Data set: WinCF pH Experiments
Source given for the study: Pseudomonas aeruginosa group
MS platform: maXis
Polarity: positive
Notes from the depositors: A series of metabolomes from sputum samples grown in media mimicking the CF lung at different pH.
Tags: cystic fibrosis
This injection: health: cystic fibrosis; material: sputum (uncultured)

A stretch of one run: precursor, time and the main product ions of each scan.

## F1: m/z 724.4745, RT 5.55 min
104.1069	3
130.0471	4
176.0588	3
184.0709	3
185.0782	4
193.9906	3
233.0662	4
250.0396	3
276.7191	3
287.1488	3
305.2959	3
310.2775	3
310.8187	4
313.3544	4
327.1696	3
337.2851	3
362.2726	3
417.1906	3
436.1049	4
437.1924	100
437.3221	4
438.1965	33
439.1992	18
439.2332	5
457.2390	3
466.0412	4
547.0082	4
704.4934	3

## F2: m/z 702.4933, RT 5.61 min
66.0851	3
98.0219	3
104.1079	5
119.0844	8
120.0966	3
147.0653	4
174.0519	4
183.9790	4
184.0716	75
217.1369	3
221.2185	3
268.2665	5
286.2747	6
288.0450	4
288.2885	100
288.3243	7
289.2034	5
289.2916	27
290.2918	8
339.2877	4
341.3526	4
346.0330	3
415.2051	5
437.1869	11
454.9078	3
570.3381	3
636.3500	3
676.3729	4

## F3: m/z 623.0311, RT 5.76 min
99.9878	44
156.0104	55
167.0898	43
176.9883	48
185.1593	46
189.1703	56
192.1951	41
197.1176	42
234.1263	43
243.0204	57
270.2171	50
287.2395	44
318.8812	49
339.2993	43
343.2137	49
363.2813	54
428.9734	54
433.1375	49
437.1954	98
475.0482	43
475.2117	56
475.9991	43
519.9044	45
528.4236	42
540.0157	86
541.9984	44
620.9653	47
623.0281	100

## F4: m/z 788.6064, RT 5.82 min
120.0814	8
129.1057	9
135.0424	8
184.0724	100
185.0804	14
187.0737	8
203.1010	8
215.1322	8
221.1125	8
229.1207	8
245.0604	8
247.2716	8
307.0624	8
336.1612	8
352.2761	9
375.1440	8
418.2870	9
437.1965	19
438.2989	8
470.8548	8
477.2384	8
480.9192	7
544.3191	8
565.0811	7
585.3560	8
603.5368	9
604.5235	8
605.5412	25

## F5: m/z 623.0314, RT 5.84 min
104.1058	25
146.0257	32
146.9856	33
151.1086	27
156.0126	29
183.1010	25
247.9157	25
261.0359	32
262.8922	25
276.9236	25
287.2391	28
333.2553	29
338.2744	25
341.3010	33
356.2268	30
361.2654	59
362.2760	26
363.2846	62
364.2917	28
380.2468	26
383.2217	31
413.7054	27
421.2351	25
437.1926	42
460.2736	27
619.9247	28
621.3013	46
623.0292	100

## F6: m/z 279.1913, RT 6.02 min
101.0660	14
104.1036	13
112.9927	23
118.9168	12
129.0561	14
133.0632	15
136.9269	13
149.0214	100
149.0657	18
149.0899	16
150.0271	33
153.0526	16
154.9372	12
163.1156	17
166.0636	12
175.1157	14
180.9531	14
181.0298	19
184.0715	18
189.1293	12
191.1219	16
207.1036	15
216.9803	14
231.0977	13
232.9780	13
240.1048	19
277.1876	14
279.1873	12

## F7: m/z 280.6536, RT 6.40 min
56.9856	7
94.9353	8
104.1051	12
123.1193	7
124.9990	16
129.8906	6
131.0018	7
131.0849	7
132.0197	7
136.9303	13
147.1184	7
149.0228	100
150.0271	12
163.1080	6
164.0818	7
166.0584	7
167.1386	6
172.9575	7
173.1275	6
181.0253	9
184.0739	27
201.0440	6
209.1970	7
212.1948	7
217.0696	6
228.9752	7
233.0762	8
279.0914	9

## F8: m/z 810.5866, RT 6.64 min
125.0011	8
131.0662	5
133.0858	10
146.9799	7
175.0314	4
175.0981	7
176.0875	4
177.1090	5
184.0717	100
185.0755	5
204.0783	5
207.9965	12
217.1397	4
230.0742	5
230.1169	6
232.7472	5
291.2273	7
343.1212	5
443.2565	4
453.2980	6
464.3083	4
507.3129	4
605.5490	7
627.5237	6
629.5405	7
666.6066	4
794.5272	6
808.5959	5

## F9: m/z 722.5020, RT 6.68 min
105.1143	8
113.1363	6
133.0852	39
145.1026	6
175.1001	11
177.1115	19
184.0718	100
185.0748	13
203.1757	9
207.1350	8
221.1343	9
245.2192	6
247.2040	12
248.2040	7
269.2246	9
273.2162	6
291.2300	24
297.1711	7
361.2731	27
362.2710	8
364.2568	11
512.3537	6
535.4515	6
540.4698	6
666.4799	7
705.4814	7
706.4840	10
720.5450	9

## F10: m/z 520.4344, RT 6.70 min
97.0286	4
104.1081	26
124.9981	4
133.0815	4
135.0054	4
151.0549	5
151.1185	5
156.9352	4
184.0357	4
184.0730	54
199.1011	4
201.0806	4
212.0992	4
242.2825	100
243.2853	13
244.1216	4
245.0480	4
272.0826	5
302.1465	4
315.1331	4
327.2447	5
354.7729	4
361.1928	4
362.2702	4
416.2486	4
426.8185	5
483.1798	4
518.3714	4

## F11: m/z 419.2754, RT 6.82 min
110.0789	12
111.0361	11
111.0550	15
111.0801	13
122.0213	11
122.0674	15
143.0901	12
147.0727	10
155.0634	11
184.0797	13
208.1060	10
210.1498	14
223.0466	12
226.0670	12
255.0812	14
282.9837	12
285.1077	11
287.0278	14
292.3084	12
293.1346	26
293.1586	19
298.1761	11
321.2105	11
323.1443	11
331.2282	11
340.2337	12
377.3459	13
419.2766	100

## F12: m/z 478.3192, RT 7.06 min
109.0282	7
110.0830	8
122.1047	10
127.1012	8
133.0747	8
136.1187	8
144.0772	9
149.1312	10
170.0603	9
177.1126	16
180.9638	13
206.1007	9
228.2689	10
238.0110	8
283.1776	8
298.9832	8
308.3213	10
309.2993	11
326.1670	7
335.2618	7
339.2910	13
345.2457	9
347.2468	9
363.1904	8
406.2961	9
406.3602	11
435.2623	8
478.3175	100

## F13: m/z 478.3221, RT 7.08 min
97.0620	6
109.1009	8
129.0673	8
134.1016	8
146.0979	6
163.0903	7
164.9308	7
166.0892	7
189.0746	7
244.1776	6
258.1187	6
279.1679	6
305.0179	8
308.3311	7
309.0162	8
332.9292	8
339.2930	12
345.2383	6
377.3149	5
389.4068	8
401.2793	6
436.7731	6
437.1887	6
442.9096	7
459.9033	6
462.4261	6
463.0119	5
478.3214	100

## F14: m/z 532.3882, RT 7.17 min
104.8720	17
119.0839	30
129.0516	16
129.1013	21
132.0997	21
135.0795	19
146.1028	16
161.0483	15
237.1717	22
254.0822	16
260.1508	22
270.3382	16
270.9333	21
273.2022	19
300.1910	15
305.2090	20
335.2511	15
377.1800	19
378.2540	21
391.3629	21
403.2969	21
425.2026	19
429.2849	17
432.2736	24
458.3362	17
473.2965	24
475.2825	19
532.3866	100

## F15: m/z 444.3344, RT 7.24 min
96.0931	13
107.1086	14
110.8644	13
119.0837	17
129.0990	16
135.1187	12
137.0014	12
142.9533	16
149.0463	16
152.0902	20
159.0917	12
173.0753	19
176.9936	13
197.1260	13
249.1601	12
259.9872	13
261.1519	12
277.1523	15
282.2786	18
293.7953	12
332.1898	15
338.1214	14
339.2225	29
349.1794	11
388.2545	13
398.8739	17
406.4364	11
444.3365	100

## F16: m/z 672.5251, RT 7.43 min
131.0682	16
133.0855	100
134.0933	18
135.0863	10
138.0561	19
139.0620	10
166.1072	11
175.0961	17
177.1126	24
178.1122	17
184.0721	45
204.0894	14
219.2099	10
252.2887	10
255.1827	11
259.1625	10
264.2688	27
265.2680	21
282.3220	14
335.0689	11
371.3270	10
396.3253	11
410.3690	10
415.2447	15
417.2506	10
422.4156	10
459.2797	11
460.2860	16

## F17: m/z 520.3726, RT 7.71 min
93.0717	16
95.0845	13
110.1018	12
111.0424	12
114.9362	11
151.1454	15
155.0064	11
181.0788	11
184.0696	20
237.1164	11
241.2604	18
245.2192	14
254.2848	12
286.3036	12
298.9831	11
327.2268	12
331.3171	11
348.3576	100
348.3942	12
349.3665	20
349.4095	15
358.3087	11
366.3697	18
433.1967	13
450.2986	12
480.3441	16
480.3920	12
494.8636	11

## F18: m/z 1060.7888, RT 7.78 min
184.0745	9
207.1319	11
352.2836	10
365.2689	11
366.1407	12
368.2152	12
419.3199	10
420.2729	10
425.2928	10
427.3770	10
496.3456	10
512.1912	10
539.5243	9
598.4952	9
734.4173	10
734.5520	9
753.5778	13
756.5551	100
757.5496	31
760.5713	10
761.5657	10
773.5815	10
780.5805	11
782.7869	10
786.5732	9
790.5673	9
807.5839	10
957.6091	9

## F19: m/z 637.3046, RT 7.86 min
104.1122	19
175.0976	13
184.0730	13
204.0884	13
264.2742	12
264.3227	15
295.1113	18
296.1308	12
323.3448	12
326.2752	13
337.0228	19
343.2216	13
349.2764	12
373.7754	13
375.2487	13
393.0862	18
409.1746	13
433.1506	26
443.2123	15
469.1220	17
525.1877	38
526.1848	19
572.9343	13
581.1423	12
581.2444	100
582.2446	57
583.2519	17
637.3085	20

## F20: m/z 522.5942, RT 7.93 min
95.0864	7
109.0967	9
115.0833	6
124.0917	7
129.1080	8
154.9520	6
161.8083	7
184.0757	16
187.1362	7
188.0728	6
200.1375	7
211.1074	8
233.0811	7
245.0760	8
252.1497	10
270.3157	11
331.1507	7
342.1133	8
343.1914	7
348.3598	7
361.7522	9
405.1909	6
440.9497	7
476.3357	8
479.4426	6
480.5096	8
481.0674	8
522.5958	100

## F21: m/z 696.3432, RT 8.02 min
95.0844	9
100.0036	8
124.9984	10
184.0732	100
185.0747	23
186.0762	8
187.0681	8
203.1773	8
235.1155	7
258.2788	7
337.2718	30
355.2820	8
361.2701	12
393.0830	7
393.1613	7
423.3507	7
437.9532	8
441.2707	7
455.3994	9
559.4998	7
564.4437	8
581.2396	25
582.2448	12
582.3440	8
637.3075	44
638.2964	14
659.2834	52
693.5502	8

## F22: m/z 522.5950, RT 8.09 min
110.0708	6
120.9630	4
133.0816	6
164.0156	6
184.0726	17
242.1319	5
251.2384	4
270.3151	4
271.3161	8
284.2926	5
294.3100	6
304.2165	4
304.2685	5
349.3539	4
366.3718	5
380.9298	5
391.2251	4
419.3001	7
442.3492	4
463.0418	4
464.5187	7
479.2817	5
480.2265	5
485.3191	4
485.9849	6
520.2534	5
520.3600	6
522.5949	100

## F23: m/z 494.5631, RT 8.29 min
105.0285	4
114.0937	3
120.0768	4
129.0987	3
133.1088	3
184.0759	4
197.2288	3
210.1839	3
225.1439	3
228.2114	3
240.2576	4
242.2954	4
254.2875	3
270.3088	13
270.3408	4
285.7014	3
336.3567	5
363.1960	3
413.3049	3
427.2575	3
433.0043	3
447.4046	4
461.3358	4
478.2717	4
485.5940	4
492.3631	3
492.6542	6
494.5607	100

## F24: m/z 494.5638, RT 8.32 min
101.0420	3
111.0926	3
125.1301	4
184.0734	8
217.1574	3
221.2273	4
229.7728	5
236.7369	4
237.1805	3
242.2812	4
255.1063	3
269.3158	4
270.3141	6
298.2616	4
323.3441	4
337.2882	3
340.1820	5
343.2613	4
346.3988	4
363.2810	3
381.3060	4
386.9041	3
446.2413	3
448.9033	4
477.3729	3
492.2137	3
492.5887	4
494.5634	100

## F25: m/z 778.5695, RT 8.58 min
124.0891	3
124.9985	5
146.9790	8
149.1349	5
155.1822	3
169.1956	3
184.0725	100
185.0749	16
203.1776	6
204.0879	3
256.8939	3
361.2736	16
362.2755	6
387.2857	3
388.2874	5
389.3040	7
390.2785	5
393.2920	3
495.5759	4
577.5159	5
599.4991	14
639.5714	3
722.4675	3
722.9249	3
723.4926	12
724.4979	4
734.5260	3
776.5690	3

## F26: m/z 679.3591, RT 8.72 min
113.0980	12
133.0859	12
184.0719	100
186.0769	16
206.0375	13
210.1147	12
215.1377	11
215.1727	12
223.0431	12
264.2689	13
271.2115	16
279.1077	26
287.1400	11
295.0430	12
308.3392	12
313.2704	19
335.1689	32
353.1786	11
444.3364	12
464.4364	12
509.1918	25
510.1864	11
511.4308	11
565.2478	16
565.2905	13
566.2763	12
621.3120	13
643.2867	20

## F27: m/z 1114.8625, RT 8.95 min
184.0721	23
257.1136	8
366.1548	8
449.1392	9
464.4113	8
473.3175	58
474.3214	39
474.4113	10
475.3253	9
491.3709	10
493.5554	8
494.5637	94
495.2960	100
495.4030	8
495.5640	33
496.2123	10
496.3029	30
496.3813	8
496.5720	9
497.3210	10
621.3091	26
622.3051	17
639.3220	9
643.2895	26
644.2960	10
761.5771	8
762.5941	8
764.0421	9

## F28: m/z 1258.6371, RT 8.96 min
184.0707	24
586.5059	11
621.1680	10
621.3105	100
621.4554	10
622.3106	38
623.3205	16
638.3386	13
639.6688	11
641.3441	10
643.2911	14
643.3995	12
662.4359	14
722.5931	15
735.5843	12
744.5822	16
760.6043	10
769.5354	12
782.5602	27
783.5715	18
785.5897	11
786.5954	14
786.6488	12
787.5931	34
788.6196	23
808.5507	14
812.5460	12
816.5853	11

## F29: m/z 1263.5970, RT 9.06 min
138.0529	19
184.0695	19
215.1386	15
267.0510	14
366.1482	12
447.1626	15
565.2479	13
565.4039	15
619.1600	14
621.3049	33
622.3060	24
622.3627	13
623.3260	16
638.3276	13
639.4695	13
640.3193	16
643.2892	100
644.2911	33
644.3596	28
725.5547	16
734.5652	14
744.5867	18
760.5847	16
808.2759	13
832.5793	21
833.6540	23
834.6530	19
1263.5852	14

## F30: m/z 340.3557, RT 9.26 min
94.0773	12
95.0825	11
119.0729	11
121.1008	12
130.1195	5
161.1264	5
175.0841	9
184.0763	24
186.0637	8
187.1091	8
240.2672	8
249.1036	13
264.2641	25
284.2906	23
285.2955	11
299.3123	9
320.3239	10
338.3333	9
340.3594	100
